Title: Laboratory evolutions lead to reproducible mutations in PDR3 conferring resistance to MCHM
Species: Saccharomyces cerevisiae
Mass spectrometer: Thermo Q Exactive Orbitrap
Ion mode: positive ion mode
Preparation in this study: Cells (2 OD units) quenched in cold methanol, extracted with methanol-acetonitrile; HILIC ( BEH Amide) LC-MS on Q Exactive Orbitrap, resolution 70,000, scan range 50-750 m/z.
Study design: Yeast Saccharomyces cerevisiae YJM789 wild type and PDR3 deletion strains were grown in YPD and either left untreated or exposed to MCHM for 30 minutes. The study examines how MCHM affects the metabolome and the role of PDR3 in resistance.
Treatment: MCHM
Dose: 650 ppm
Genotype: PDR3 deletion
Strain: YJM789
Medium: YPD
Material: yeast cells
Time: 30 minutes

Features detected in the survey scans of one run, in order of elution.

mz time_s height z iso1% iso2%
261.131 50 7.2e5 - - -
207.113 50 6.0e5 - - -
265.097 50 4.4e5 - - -
147.115 50 4.3e5 - - -
215.126 50 4.2e5 - - -
237.135 50 2.8e5 - - -
90.977 50 2.5e5 - - -
229.141 50 2.3e5 - - -
195.161 50 2.3e5 - - -
87.092 50 2.2e5 - - -
249.108 50 2.1e5 - - -
383.193 50 2.0e5 - - -
329.157 50 2.0e5 - - -
574.432 50 1.7e5 - - -
208.155 50 1.6e5 - - -
114.103 50 1.6e5 - - -
372.348 50 1.5e5 - - -
152.107 50 1.5e5 - - -
199.144 50 1.5e5 - - -
311.147 50 1.3e5 - - -
274.171 50 1.3e5 - - -
245.100 50 1.3e5 - - -
383.205 50 1.2e5 - - -
141.091 50 1.2e5 - - -
154.106 50 9.9e4 - - -
369.225 50 9.6e4 - - -
244.191 50 9.5e4 - - -
487.361 50 8.3e4 - - -
75.094 50 7.8e4 - - -
306.264 50 7.6e4 - - -
241.155 51 8.8e5 - - -
219.113 51 3.6e5 - - -
107.967 51 3.5e5 - - -
223.144 51 3.3e5 - - -
289.154 51 1.9e5 - - -
189.102 51 1.6e5 - - -
156.139 51 1.6e5 - - -
271.090 51 1.4e5 - - -
88.088 51 1.4e5 - - -
708.512 51 1.3e5 - - -
405.174 51 1.3e5 - - -
711.393 51 1.2e5 - - -
546.401 51 1.2e5 - - -
706.437 51 7.5e4 - - -
239.139 51 7.5e4 - - -
106.069 52 1.3e6 - - -
89.043 52 4.5e5 - - -
213.103 52 3.6e5 - - -
225.124 52 2.8e5 - - -
125.071 52 1.9e5 - - -
227.139 52 1.6e5 - - -
215.139 52 1.3e5 - - -
126.103 52 1.1e5 - - -
224.129 52 1.1e5 - - -
316.151 52 9.0e4 - - -
548.379 52 8.9e4 - - -
390.187 52 8.1e4 - - -
144.081 53 1.2e6 - - -
161.108 53 8.2e5 - - -
160.108 53 6.3e5 - - -
164.093 53 4.4e5 - - -
461.273 53 1.6e5 - - -
145.076 53 1.5e5 - - -
119.061 53 1.3e5 - - -
395.168 53 8.7e4 - - -
137.071 54 1.2e6 - - -
174.124 54 7.1e5 - - -
357.177 54 7.0e5 1 19 -
156.113 54 6.9e5 - - -
85.077 54 6.6e5 - - -
100.088 54 4.4e5 - - -
302.306 54 4.1e5 - - -
379.159 54 3.2e5 - - -
346.223 54 2.5e5 - - -
231.113 54 2.2e5 - - -
314.208 54 1.1e5 - - -
289.126 54 8.9e4 - - -
228.098 54 1.9e5 - - -
161.071 54 1.7e5 - - -
204.133 54 1.6e5 - - -
191.082 54 1.5e5 - - -
340.223 54 1.5e5 - - -
523.325 54 1.4e5 - - -
427.303 54 1.2e5 - - -
185.129 54 1.2e5 - - -
602.463 54 1.1e5 - - -
362.217 54 1.1e5 - - -
313.163 54 1.0e5 - - -
275.110 54 9.4e4 - - -
453.168 54 8.0e4 - - -
184.097 55 1.0e6 - - -
191.049 55 9.3e5 - - -
158.154 55 5.0e5 - - -
460.270 55 4.7e5 - - -
432.238 55 3.1e5 1 31 -
152.071 55 2.9e5 - - -
117.103 55 2.6e5 - - -
201.233 55 2.3e5 - - -
437.194 55 2.0e5 - - -
127.087 55 2.0e5 - - -
284.125 55 1.9e5 - - -
221.015 55 1.9e5 - - -
167.082 55 1.9e5 - - -
176.071 55 1.6e5 - - -
364.233 55 1.4e5 - - -
197.005 55 1.3e5 - - -
404.264 55 1.3e5 - - -
352.233 55 1.3e5 - - -
231.084 55 1.3e5 - - -
369.189 55 1.2e5 - - -
408.259 55 9.4e4 - - -
324.202 55 8.1e4 - - -
392.228 55 8.0e4 - - -
81.034 56 1.2e6 - - -
194.068 56 5.9e5 - - -
205.097 56 4.4e5 1 22 -
98.061 56 3.7e5 - - -
177.051 56 3.6e5 - - -
258.109 56 2.7e5 - - -
146.093 56 2.7e5 - - -
154.038 56 1.7e5 - - -
158.118 56 1.7e5 - - -
227.103 56 1.2e5 - - -
149.071 56 1.2e5 - - -
448.291 56 1.0e5 - - -
406.244 56 8.9e4 - - -
390.249 56 8.7e4 - - -
172.072 57 1.6e6 - - -
90.092 57 6.9e5 - - -
252.013 57 4.0e5 - - -
141.999 57 3.5e5 - - -
194.104 57 2.2e5 - - -
269.150 57 1.7e5 - - -
283.073 57 1.6e5 - - -
358.161 57 1.5e5 - - -
418.146 57 1.3e5 - - -
418.244 57 8.8e4 - - -
164.057 58 1.1e6 - - -
169.097 58 6.5e5 - - -
210.113 58 5.6e5 - - -
186.039 58 2.1e5 - - -
171.113 58 1.4e5 - - -
268.166 58 1.3e5 - - -
112.051 58 1.1e5 - - -
157.109 58 8.8e4 - - -
140.068 58 2.6e6 - - -
259.093 58 1.8e6 1 11 17
282.120 58 1.0e6 - - -
96.045 58 7.8e5 - - -
205.065 58 5.7e5 - - -
71.061 58 3.5e5 - - -
303.057 58 2.1e5 - - -
247.093 58 1.9e5 - - -
254.150 58 1.7e5 - - -
155.107 58 8.7e4 - - -
97.065 58 8.6e4 - - -
182.191 58 8.6e4 - - -
217.082 59 9.0e5 - - -
59.074 59 5.3e5 - - -
277.103 59 4.0e5 - - -
80.949 59 3.9e5 - - -
186.088 59 3.8e5 - - -
134.118 59 2.2e5 - - -
272.161 59 2.0e5 - - -
261.046 59 1.9e5 - - -
299.085 59 1.7e5 - - -
264.108 59 1.5e5 - - -
141.066 59 1.5e5 - - -
142.123 59 1.4e5 - - -
75.094 59 9.4e4 - - -
198.186 59 9.4e4 - - -
289.126 59 8.3e4 - - -
58.066 60 2.3e6 1 6 -
196.097 60 1.8e6 1 11 -
154.087 60 6.5e5 - - -
216.098 60 4.8e5 - - -
169.061 60 3.7e5 - - -
112.519 60 2.2e5 - - -
493.229 60 2.1e5 - - -
199.072 60 1.8e5 - - -
106.040 60 9.7e4 - - -
187.072 60 9.1e4 - - -
118.090 61 2.2e6 - - -
313.176 61 7.6e5 - - -
440.214 61 5.3e5 - - -
360.192 61 4.5e5 - - -
263.197 61 3.1e5 - - -
184.108 61 2.8e5 - - -
462.196 61 2.5e5 - - -
168.102 61 2.2e5 - - -
130.066 61 1.5e5 - - -
343.161 61 1.3e5 - - -
166.098 61 1.1e5 - - -
151.076 61 1.0e5 - - -
219.207 62 7.0e5 - - -
245.161 62 6.9e5 - - -
321.202 62 3.6e5 - - -
273.121 62 3.1e5 - - -
174.113 62 3.0e5 - - -
199.087 62 2.6e5 - - -
